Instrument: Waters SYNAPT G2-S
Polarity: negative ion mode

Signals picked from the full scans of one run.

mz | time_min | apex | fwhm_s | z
652.793 | 0.91 | 2.0e3 | 6 | -
636.818 | 0.91 | 1.9e3 | 6 | -
584.805 | 0.91 | 1.9e3 | 6 | -
736.753 | 0.91 | 1.7e3 | 6 | -
720.779 | 0.91 | 1.7e3 | 6 | -
349.060 | 0.91 | 1.6e3 | 7 | -
620.844 | 0.91 | 1.6e3 | 6 | -
804.740 | 0.91 | 1.5e3 | 6 | -
788.767 | 0.91 | 1.5e3 | 5 | -
704.805 | 0.91 | 1.4e3 | 6 | -
536.884 | 0.91 | 1.4e3 | 6 | -
872.727 | 0.91 | 1.4e3 | 5 | -
452.923 | 0.91 | 1.1e3 | 6 | -
312.019 | 0.91 | 1.1e3 | 8 | -
888.701 | 0.91 | 1.0e3 | 5 | -
248.054 | 0.91 | 1.0e3 | 11 | -
352.005 | 0.91 | 1.0e3 | 7 | -
856.755 | 0.91 | 1.0e3 | 6 | -
772.792 | 0.91 | 9.8e2 | 6 | -
137.035 | 0.91 | 9.7e2 | 16 | -
668.767 | 0.91 | 9.3e2 | 6 | -
688.831 | 0.91 | 9.0e2 | 5 | -
752.726 | 0.91 | 9.0e2 | 5 | -
433.021 | 0.91 | 8.3e2 | 6 | -
604.871 | 0.91 | 7.9e2 | 6 | -
1040.649 | 0.91 | 7.4e2 | 5 | -
924.746 | 0.91 | 7.0e2 | 5 | -
570.831 | 0.91 | 6.8e2 | 6 | -
790.766 | 0.91 | 6.5e2 | 5 | -
417.047 | 0.91 | 6.4e2 | 6 | -
393.039 | 0.91 | 5.6e2 | 8 | -
822.710 | 0.91 | 5.5e2 | 6 | -
806.742 | 0.91 | 5.4e2 | 5 | -
377.067 | 0.91 | 5.1e2 | 5 | -
380.005 | 0.91 | 5.1e2 | 7 | -
241.092 | 0.92 | 2.8e3 | 8 | -
956.688 | 0.92 | 1.0e3 | 5 | -
1008.700 | 0.92 | 8.3e2 | 5 | -
156.078 | 0.92 | 7.2e2 | 8 | -
309.080 | 0.92 | 7.1e2 | 6 | -
316.132 | 0.92 | 6.8e2 | 9 | -
238.932 | 0.92 | 5.1e2 | 9 | -
174.956 | 0.95 | 1.3e3 | 4 | -
190.929 | 0.95 | 8.9e2 | 7 | -
236.015 | 0.95 | 5.6e2 | 9 | -
133.015 | 0.99 | 1.5e3 | 12 | -
146.046 | 0.99 | 8.9e2 | 8 | -
175.025 | 1.00 | 4.6e3 | 5 | 1
115.004 | 1.00 | 1.8e3 | 5 | -
295.040 | 1.00 | 9.3e2 | 4 | -
317.060 | 1.02 | 1.8e3 | 7 | 1
319.076 | 1.02 | 1.3e3 | 5 | -
206.002 | 1.02 | 6.0e2 | 4 | -
282.052 | 1.02 | 5.9e2 | 6 | -
289.083 | 1.02 | 5.7e2 | 4 | -
275.068 | 1.02 | 5.2e2 | 5 | -
192.033 | 1.04 | 7.4e2 | 4 | -
280.037 | 1.04 | 6.8e2 | 7 | -
201.038 | 1.05 | 4.2e3 | 4 | -
258.042 | 1.05 | 3.8e3 | 7 | -
304.048 | 1.05 | 1.4e3 | 4 | -
201.136 | 1.05 | 1.2e3 | 11 | -
247.044 | 1.05 | 1.1e3 | 7 | -
315.045 | 1.05 | 1.1e3 | 7 | -
285.021 | 1.05 | 5.4e2 | 8 | -
142.998 | 1.07 | 4.5e3 | 4 | -
92.026 | 1.07 | 4.2e3 | 4 | -
302.136 | 1.07 | 3.5e3 | 3 | -
240.049 | 1.07 | 2.6e3 | 4 | -
324.033 | 1.07 | 2.4e3 | 3 | -
286.055 | 1.07 | 1.9e3 | 6 | -
359.157 | 1.07 | 1.9e3 | 3 | -
223.076 | 1.07 | 1.7e3 | 3 | -
71.014 | 1.07 | 1.6e3 | 4 | -
257.114 | 1.07 | 1.6e3 | 8 | -
324.118 | 1.07 | 1.5e3 | 3 | -
239.066 | 1.07 | 1.4e3 | 4 | -
124.988 | 1.07 | 1.2e3 | 10 | -
99.009 | 1.07 | 1.2e3 | 4 | -
96.020 | 1.07 | 1.2e3 | 4 | -
129.019 | 1.07 | 1.1e3 | 4 | -
275.033 | 1.07 | 1.0e3 | 6 | -
260.022 | 1.07 | 8.6e2 | 7 | -
187.109 | 1.07 | 7.6e2 | 4 | -
147.031 | 1.07 | 5.3e2 | 5 | -
341.036 | 1.09 | 3.7e3 | 5 | -
320.043 | 1.09 | 2.5e3 | 5 | -
347.024 | 1.09 | 2.3e3 | 5 | -
321.045 | 1.09 | 9.7e2 | 9 | -
124.989 | 1.09 | 9.0e2 | 5 | -
257.116 | 1.09 | 7.5e2 | 9 | -
299.068 | 1.09 | 7.3e2 | 11 | -
336.039 | 1.09 | 7.0e2 | 5 | -
188.986 | 1.09 | 5.7e2 | 9 | -
263.040 | 1.11 | 2.5e3 | 6 | -
322.058 | 1.11 | 1.5e3 | 7 | -
298.022 | 1.11 | 1.3e3 | 6 | -
208.985 | 1.11 | 1.0e3 | 6 | -
189.041 | 1.11 | 6.5e2 | 6 | -
454.101 | 1.11 | 5.3e2 | 8 | -
